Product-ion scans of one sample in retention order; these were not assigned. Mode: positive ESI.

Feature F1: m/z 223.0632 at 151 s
86.0973: 23 / 114.0915: 20 / 139.0160: 18 / 149.1080: 23 / 152.1181: 30 / 155.0645: 33 / 176.9849: 26 / 177.1024: 26 / 177.1396: 25 / 179.1172: 20 / 205.0982: 41 / 207.0329: 54 / 209.0124: 20 / 223.0649: 100

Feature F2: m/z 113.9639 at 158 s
72.9377: 100 / 90.9482: 21 / 113.9640: 11

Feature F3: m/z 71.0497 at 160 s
53.0029: 4 / 53.0393: 5 / 53.9397: 3 / 55.9352: 12 / 56.9652: 1 / 59.5219: 1 / 61.1924: 1 / 63.3124: 1 / 71.0498: 100

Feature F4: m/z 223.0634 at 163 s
87.0449: 5 / 90.9038: 17 / 108.9141: 50 / 114.0918: 5 / 126.9252: 15 / 158.9746: 10 / 164.1077: 4 / 176.9397: 69 / 194.9507: 100 / 204.9803: 13 / 207.0320: 8 / 209.0127: 6 / 212.9608: 5 / 223.0647: 14

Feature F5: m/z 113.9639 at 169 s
72.9377: 100 / 90.9481: 23 / 113.9640: 11

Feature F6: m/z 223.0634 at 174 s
84.9601: 7 / 103.8671: 5 / 123.0555: 100 / 138.0532: 5 / 192.9742: 5 / 207.0311: 7 / 209.0108: 6 / 223.0638: 21

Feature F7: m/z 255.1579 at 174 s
167.1373: 5 / 168.1214: 9 / 194.1289: 18 / 195.1129: 18 / 195.1322: 100 / 196.1162: 98 / 213.1430: 5 / 221.1118: 8 / 238.1378: 17

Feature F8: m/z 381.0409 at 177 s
171.1488: 4 / 250.9784: 4 / 268.9876: 6 / 278.9726: 9 / 306.9676: 14 / 324.9786: 10 / 333.0196: 40 / 345.0200: 4 / 363.0305: 100

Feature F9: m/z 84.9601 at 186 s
56.9655: 100 / 71.9525: 52 / 84.9602: 92

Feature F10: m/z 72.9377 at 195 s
53.0394: 2 / 55.0550: 46 / 55.9351: 17 / 61.0112: 5 / 62.9903: 3 / 72.9377: 100

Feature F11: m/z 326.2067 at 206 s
86.0971: 59 / 164.1269: 7 / 181.0975: 10 / 223.1077: 44 / 223.1630: 6 / 241.1181: 100 / 326.2067: 85

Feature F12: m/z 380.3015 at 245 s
100.0761: 100 / 114.0920: 5 / 171.1491: 93 / 210.1600: 57 / 380.3022: 16

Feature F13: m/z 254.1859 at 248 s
72.0814: 13 / 81.0453: 25 / 84.0813: 5 / 86.0970: 35 / 112.1124: 17 / 114.0917: 22 / 122.0715: 59 / 123.0917: 5 / 141.1023: 32 / 169.0796: 19 / 183.1128: 5 / 195.1131: 15 / 237.1222: 5 / 254.1886: 100

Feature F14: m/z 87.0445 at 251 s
53.0030: 8 / 55.9352: 6 / 59.0499: 4 / 69.0706: 100 / 72.9378: 97 / 77.9995: 14 / 87.0446: 21

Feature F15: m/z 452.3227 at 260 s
100.0761: 86 / 171.1491: 100 / 282.1810: 51 / 452.3253: 13

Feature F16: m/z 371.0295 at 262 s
179.0128: 10 / 204.9920: 22 / 223.0025: 100 / 241.0131: 30 / 256.0392: 9 / 281.0343: 10 / 284.0339: 8 / 299.0451: 9 / 371.0301: 5

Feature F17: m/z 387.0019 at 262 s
194.9851: 11 / 220.9642: 13 / 231.0214: 5 / 238.9748: 100 / 272.0114: 4 / 297.0068: 20 / 297.9904: 10 / 300.0063: 10 / 325.0016: 7 / 387.0016: 5

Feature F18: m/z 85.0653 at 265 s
56.9655: 46 / 57.0706: 2 / 67.0549: 3 / 71.9525: 23 / 85.0653: 100

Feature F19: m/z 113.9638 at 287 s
72.9377: 100 / 90.9481: 28 / 113.9640: 11

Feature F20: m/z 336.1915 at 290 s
70.0658: 9 / 72.0814: 15 / 84.0812: 7 / 86.0970: 5 / 100.0763: 6 / 114.0916: 38 / 160.0392: 13 / 171.1494: 26 / 188.0703: 28 / 188.1758: 67 / 206.0813: 100 / 223.1187: 14 / 232.0986: 5 / 318.1819: 37

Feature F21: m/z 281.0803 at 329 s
84.9602: 31 / 121.0286: 4 / 177.0005: 30 / 204.9954: 13 / 217.0318: 12 / 219.0474: 12 / 220.9903: 27 / 235.0057: 19 / 245.0265: 30 / 263.0371: 100 / 271.0964: 6

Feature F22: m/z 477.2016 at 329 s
84.9602: 24 / 131.0601: 22 / 132.0639: 9 / 138.0554: 6 / 271.0964: 11 / 281.0807: 21 / 299.0915: 100 / 315.2016: 13 / 317.1016: 22

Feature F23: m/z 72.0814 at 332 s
55.0550: 98 / 56.0503: 5 / 57.0581: 28 / 72.0814: 100

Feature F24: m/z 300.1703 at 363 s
72.0450: 6 / 72.0814: 20 / 84.0814: 9 / 86.0969: 10 / 100.0759: 6 / 114.0916: 100 / 182.0924: 4 / 187.0869: 22 / 194.0916: 5 / 240.2086: 7 / 265.0836: 4 / 282.0532: 4 / 282.1231: 9 / 300.1689: 72

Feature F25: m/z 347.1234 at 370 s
86.0971: 10 / 138.0551: 15 / 164.0702: 9 / 166.0501: 15 / 182.0814: 22 / 226.0870: 19 / 241.0970: 15 / 268.0963: 17 / 269.0912: 20 / 286.1077: 14 / 287.1027: 41 / 301.1183: 39 / 319.1300: 18 / 347.1227: 100

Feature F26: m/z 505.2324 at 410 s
84.9601: 20 / 86.0970: 7 / 183.8849: 5 / 188.0717: 5 / 267.1024: 6 / 285.1105: 14 / 295.0971: 20 / 303.1232: 11 / 313.0693: 5 / 313.1067: 100 / 325.1559: 5 / 331.1174: 21 / 343.1650: 14 / 360.8244: 5

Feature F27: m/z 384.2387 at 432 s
70.0658: 4 / 125.0712: 4 / 130.0649: 8 / 169.1336: 5 / 254.1286: 100 / 255.1813: 14 / 384.2391: 38

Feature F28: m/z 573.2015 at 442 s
283.0748: 16 / 301.0858: 100 / 319.0965: 28 / 329.0806: 38 / 347.0910: 7

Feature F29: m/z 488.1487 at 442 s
82.1161: 4 / 86.0970: 4 / 110.8808: 4 / 180.1380: 5 / 216.0331: 100 / 234.0433: 22 / 244.0269: 6 / 248.0223: 6 / 262.0385: 63 / 280.0495: 10 / 283.0760: 14 / 301.0857: 79 / 319.0963: 20

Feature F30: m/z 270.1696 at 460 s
60.0452: 22 / 62.0607: 29 / 67.0550: 12 / 81.0705: 39 / 88.0399: 16 / 93.0704: 17 / 95.0859: 42 / 106.0502: 78 / 107.0858: 14 / 123.1171: 24 / 135.0806: 16 / 147.1172: 25 / 165.1277: 14 / 270.1672: 100

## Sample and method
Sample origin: Caenorhabditis elegans
Instrument: Q Exactive HF
Study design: Comparative metabolomics of C. elegans mutants lacking lysosome-related organelles (glo-1) or carboxylesterases (cest genes) against wild type, to find which modular ascarosides and glucosides depend on them. Worm body (endo) and spent medium (exo) extracts were analysed.
Material: spent medium (exo-metabolome)
Method: MS2 acquisition: top5
Genotype: wild type (N2)
Project: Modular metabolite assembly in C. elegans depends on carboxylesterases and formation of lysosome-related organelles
